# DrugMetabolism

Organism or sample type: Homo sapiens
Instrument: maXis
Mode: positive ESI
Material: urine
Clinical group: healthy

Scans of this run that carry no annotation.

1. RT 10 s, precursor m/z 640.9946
strong (>30%): 438.757 567.256 582.349 640.994
medium (5-30%): 294.863 337.107 341.835 413.776 446.902 463.769 482.817 535.759 603.029 608.739 637.871

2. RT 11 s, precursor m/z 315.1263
strong (>30%): 149.057
medium (5-30%): 106.032 139.037 150.065 189.023 196.970 202.890 289.011 295.173
weak (<5%): 313.175

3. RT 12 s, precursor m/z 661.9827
strong (>30%): 659.984
medium (5-30%): 661.984
weak (<5%): 288.919

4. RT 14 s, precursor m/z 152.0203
strong (>30%): 76.070 152.020
medium (5-30%): 77.074 88.035
weak (<5%): 78.072 110.003

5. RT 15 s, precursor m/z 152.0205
strong (>30%): 76.070
medium (5-30%): 77.075 88.044 152.018
weak (<5%): 89.017

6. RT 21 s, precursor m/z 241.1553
strong (>30%): 241.156
medium (5-30%): 196.082
weak (<5%): 86.030 124.072 136.927 153.036 153.956 154.069 155.053 165.067 168.069 168.102 179.063 179.087 180.075 182.079 185.030 194.928 195.076 196.057 197.100 199.061 200.928 203.032 222.097 222.957 224.982

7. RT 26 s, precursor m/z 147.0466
strong (>30%): 86.057 87.039 119.011 147.045
medium (5-30%): 100.999 104.073 105.048 109.004 129.014
weak (<5%): 102.039 123.970

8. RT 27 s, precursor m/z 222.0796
strong (>30%): 145.047 158.059 175.087 205.052 222.080
medium (5-30%): 123.040 130.061 132.043 146.053 147.089 157.076 177.094 203.082 205.091 206.058
weak (<5%): 85.023 136.926 165.012 165.052 176.091 207.054

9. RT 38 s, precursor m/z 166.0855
strong (>30%): 120.077 166.085

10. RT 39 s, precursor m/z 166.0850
strong (>30%): 120.077 166.084
medium (5-30%): 121.082

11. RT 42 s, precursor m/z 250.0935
strong (>30%): 136.061 250.096
medium (5-30%): 184.965 186.021 223.037 232.076 232.912 237.013 245.938

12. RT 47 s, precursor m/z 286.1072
strong (>30%): 154.060
medium (5-30%): 112.050 113.030 113.053 155.056 164.917 191.016 193.924 217.097 267.044 267.131 268.870
weak (<5%): 249.025

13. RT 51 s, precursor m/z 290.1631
strong (>30%): 290.161
medium (5-30%): 98.982 147.028 175.022 204.059 213.078 231.086 272.947 282.982
weak (<5%): 147.079 161.958 182.993 185.127 195.113 204.990 209.031 219.018 223.992 227.201 228.238 232.082 246.901 248.906 249.976 261.000 264.996 280.929 286.951

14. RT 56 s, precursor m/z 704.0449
strong (>30%): 644.014
medium (5-30%): 83.016 281.933 337.112 356.958 405.880 416.907 432.913 461.849 504.846 519.830 645.025
weak (<5%): 418.875 491.005 523.894 525.792 601.996

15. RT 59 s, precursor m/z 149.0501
strong (>30%): 105.028 116.963

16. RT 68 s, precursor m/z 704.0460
strong (>30%): 644.010
medium (5-30%): 223.969 526.027 532.729 644.992 646.004
weak (<5%): 641.007

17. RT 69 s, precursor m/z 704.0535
strong (>30%): 644.008
medium (5-30%): 368.919 382.868 516.980 569.826 586.875 637.317 645.021
weak (<5%): 622.051 683.771

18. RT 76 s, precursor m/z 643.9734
strong (>30%): 330.925 425.207 486.837 640.007 641.000
medium (5-30%): 299.870 332.142 334.111 422.781 448.770 451.043 466.804 484.876 602.016

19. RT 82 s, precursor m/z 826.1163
strong (>30%): 205.098 622.027
medium (5-30%): 188.071 206.096 274.919 336.928 337.080 396.031 413.974 458.481 554.981 568.751 576.141 595.015 602.722 616.739 622.242 622.886 623.004 623.040 624.031 629.961 680.819 705.967 712.798

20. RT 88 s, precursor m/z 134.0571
strong (>30%): 134.058
medium (5-30%): 106.064 116.041 116.988 125.001 125.025

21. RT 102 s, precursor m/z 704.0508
strong (>30%): 644.010
medium (5-30%): 602.029 643.943 645.016 646.028
weak (<5%): 644.099

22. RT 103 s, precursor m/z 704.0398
strong (>30%): 644.009
medium (5-30%): 506.877 597.122 641.034 645.012
weak (<5%): 376.014 496.835 512.578 584.935 648.134

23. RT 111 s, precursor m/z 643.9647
strong (>30%): 238.082 436.880 602.024
medium (5-30%): 370.779 407.094 408.763 442.821 510.750 525.410 538.816 540.008 540.898 545.085 546.833 548.789 564.514 603.025 640.999

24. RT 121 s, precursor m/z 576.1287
strong (>30%): 397.070 415.082 416.086
medium (5-30%): 174.019 180.060 210.042 218.013 236.017 254.038 327.103 371.087 398.075
weak (<5%): 228.055

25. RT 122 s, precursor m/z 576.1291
strong (>30%): 415.082
medium (5-30%): 174.021 236.020 254.034 345.116 353.087 371.093 397.076 398.074 416.082 417.092
weak (<5%): 218.014 219.016 228.056 353.012

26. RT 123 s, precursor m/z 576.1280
strong (>30%): 397.074 415.087
medium (5-30%): 192.032 218.011 236.023 243.088 254.041 255.019 257.049 272.050 327.101 371.108 383.083 393.139 397.130 399.078 416.088 431.012 433.101 457.234
weak (<5%): 311.040 345.107 355.985 392.022 419.040 514.010 533.859 571.144

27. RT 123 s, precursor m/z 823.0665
strong (>30%): 202.050 644.017 645.022
medium (5-30%): 181.083 203.049 247.097 284.879 343.098 358.851 368.970 421.065 437.978 490.003 507.889 553.984 558.511 565.958 601.036 633.027 640.093 679.942 681.013 703.396 747.132 755.987 765.712 785.952 794.043

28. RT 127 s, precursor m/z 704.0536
strong (>30%): 644.010
medium (5-30%): 84.910 114.061 302.047 337.092 524.950 622.042 645.028 647.012
weak (<5%): 477.954 546.851 602.023 609.816 643.644

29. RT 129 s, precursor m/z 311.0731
strong (>30%): 180.011
medium (5-30%): 84.022 88.036 130.046 162.018 163.028 181.009 191.021 206.028 207.035 208.033 269.024 269.060
weak (<5%): 122.029 148.031 226.913 234.143 251.998 268.869 279.031 280.922

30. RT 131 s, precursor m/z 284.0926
strong (>30%): 91.049 147.076 225.071 259.077 277.086 284.094
medium (5-30%): 84.039 92.052 101.067 119.045 123.045 124.006 130.048 142.012 151.044 157.023 159.040 166.050 185.024 221.045 224.057 226.069 248.061 260.076 263.068 270.075 276.085 278.088

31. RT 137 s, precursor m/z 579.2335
strong (>30%): 265.115
medium (5-30%): 150.063 179.004 232.985 248.965 265.152 266.117 337.103 338.107 339.143 353.873 407.094 415.963 425.110 488.059 495.516
weak (<5%): 377.032 383.948 454.965 459.992 524.977 579.229

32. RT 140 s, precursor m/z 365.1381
strong (>30%): 365.139
medium (5-30%): 93.064 101.019 195.078 283.969 300.850 303.927 320.130 363.302
weak (<5%): 148.076 175.096 256.898 286.189 338.163

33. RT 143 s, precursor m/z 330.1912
strong (>30%): 330.189
medium (5-30%): 85.024 149.054 150.060 155.080 180.901 217.068 223.047 269.142 328.128
weak (<5%): 148.074 154.052 154.097 154.146 271.097 301.059 313.119

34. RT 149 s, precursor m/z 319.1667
strong (>30%): 319.168
medium (5-30%): 130.063 257.076
weak (<5%): 83.015 85.024 131.065 149.059 151.095 161.094 176.068 200.166 241.128 242.979 246.981 257.108 258.967 260.093 271.134 273.138 274.991 286.113 293.045 303.032 317.214

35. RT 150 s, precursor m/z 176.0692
strong (>30%): 130.061
medium (5-30%): 82.012 106.988 113.068 134.940 136.929 143.065 157.999 166.044 166.064

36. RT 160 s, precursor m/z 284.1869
strong (>30%): 284.188
medium (5-30%): 85.023 157.939 216.095 225.116 259.109
weak (<5%): 114.089 117.090 123.072 173.131 178.991 210.130 223.092 244.049 257.966 282.152

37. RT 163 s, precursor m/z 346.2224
strong (>30%): 153.125 346.227
medium (5-30%): 122.100 134.974 135.113 141.015 149.060 154.134 157.093 185.121 210.774 215.114 265.149 270.147 287.859 293.145 305.126 340.367
weak (<5%): 164.074 241.138 275.175 329.183

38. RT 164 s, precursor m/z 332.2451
strong (>30%): 149.057
medium (5-30%): 86.075 123.113 141.014 150.027 154.128 163.120 168.105 197.127 230.043 233.110 242.087 245.139 249.002 254.986 255.156 263.082 266.155 280.049 286.981 290.135 295.195 305.029 313.153 330.227 332.243
weak (<5%): 150.060 261.007

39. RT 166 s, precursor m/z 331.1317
strong (>30%): 331.131
medium (5-30%): 149.059
weak (<5%): 139.110 150.061 150.089 180.044 183.049 215.103 230.132 241.114 255.164 258.134 259.136 273.153 274.189 276.156 280.039 282.116 283.130 284.130 289.098 295.147 298.157 299.153 308.050 316.106 317.108 322.077

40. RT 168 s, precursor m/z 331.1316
strong (>30%): 331.131
medium (5-30%): 149.058
weak (<5%): 150.061 150.089 152.089 182.082 184.131 200.086 201.122 229.033 230.133 261.105 271.080 271.177 272.143 281.116 281.173 283.128 284.139 297.146 298.151 299.153 301.084 311.151 314.184 315.103 316.106 329.221

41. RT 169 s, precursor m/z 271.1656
strong (>30%): 125.092 129.064 130.048 147.073 271.168
medium (5-30%): 83.054 83.081 84.034 97.098 101.069 145.064 152.944 208.001 209.113 210.085 210.958 226.161 230.068 253.156 254.137
weak (<5%): 102.051 126.096 127.017 130.015 132.053 142.117 144.072 149.081

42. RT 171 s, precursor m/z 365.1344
strong (>30%): 152.090 365.137
medium (5-30%): 115.125 122.090 150.089 150.109 151.093 168.102 183.021 198.045 214.050 214.986 222.962 239.087 280.899 304.892 323.094 327.248 340.039 347.015 347.184 363.264
weak (<5%): 304.052

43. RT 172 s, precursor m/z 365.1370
strong (>30%): 365.135
medium (5-30%): 150.098 152.087 154.087 184.094 184.125 213.044 252.149 277.081 295.895 327.232 333.370 341.003
weak (<5%): 122.086 177.039 198.039 208.988 237.989 242.160 243.098 273.035 308.028 334.978 340.135

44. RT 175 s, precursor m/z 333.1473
strong (>30%): 149.059 331.132 333.146
medium (5-30%): 85.025 132.986 148.061 150.092 151.064 151.101 152.085 153.092 156.138 161.095 161.140 182.056 183.065 199.021 209.014 220.026 271.211 277.147 283.123 290.075 293.045 300.161 327.106 331.093 331.220

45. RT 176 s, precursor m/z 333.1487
strong (>30%): 331.132
medium (5-30%): 149.061 190.987 283.128 331.217
weak (<5%): 316.103

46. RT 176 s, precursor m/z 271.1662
strong (>30%): 129.064 130.047 147.076 271.169
medium (5-30%): 84.037 97.097 100.090 101.066 125.096 142.126 225.161 229.932 253.153 254.141 254.172 255.145
weak (<5%): 129.037 151.100 156.028 228.126 253.179 255.118

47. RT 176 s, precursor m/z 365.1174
strong (>30%): 84.072 152.086 153.122 159.113 165.110 171.082 180.101 182.064 185.088 219.078 219.099 244.103 245.141 272.220 281.005 286.148 295.202 301.191 303.173 305.187 308.193 313.213 317.203 317.872 324.999 326.968 330.224 345.127

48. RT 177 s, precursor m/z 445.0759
strong (>30%): 182.063 365.115
medium (5-30%): 183.065 184.058 253.181 285.143 286.142 300.165
weak (<5%): 130.152 268.099 269.135 278.991 371.172 443.131

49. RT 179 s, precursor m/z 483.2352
strong (>30%): 307.203
medium (5-30%): 182.116 247.185 307.247 308.204 361.102
weak (<5%): 339.108 447.216

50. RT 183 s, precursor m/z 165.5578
strong (>30%): 84.954 100.062 125.987 126.064 147.040 148.073 155.057 156.056

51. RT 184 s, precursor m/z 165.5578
strong (>30%): 84.947 119.062 122.031 130.062 143.990 147.078 152.944 156.048
